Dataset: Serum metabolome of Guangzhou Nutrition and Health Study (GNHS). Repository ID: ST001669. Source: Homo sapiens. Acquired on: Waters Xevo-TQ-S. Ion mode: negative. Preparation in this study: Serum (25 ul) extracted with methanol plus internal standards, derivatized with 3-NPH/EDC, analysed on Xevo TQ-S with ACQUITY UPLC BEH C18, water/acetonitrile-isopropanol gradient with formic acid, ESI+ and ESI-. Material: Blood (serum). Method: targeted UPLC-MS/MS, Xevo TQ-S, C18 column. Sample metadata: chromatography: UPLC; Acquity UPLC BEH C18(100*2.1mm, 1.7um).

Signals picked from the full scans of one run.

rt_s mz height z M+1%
646 530.100 2.1e5 - -
647 306.120 1.1e3 - -
650 530.100 3.3e5 - -
651 306.120 2.2e3 - -
655 306.120 1.8e4 - -
655 530.100 4.3e5 - -
657 526.100 3.2e4 - -
659 318.130 1.4e5 - -
660 308.120 8.6e4 - -
661 306.120 2.0e5 - -
661 530.100 1.5e5 - -
663 530.100 1.3e5 - -
664 530.100 1.1e5 - -
668 526.100 4.3e4 - -
670 530.100 1.8e5 - -
672 318.130 5.5e3 - -
676 526.100 7.8e2 - -
676 306.120 7.9e3 - -
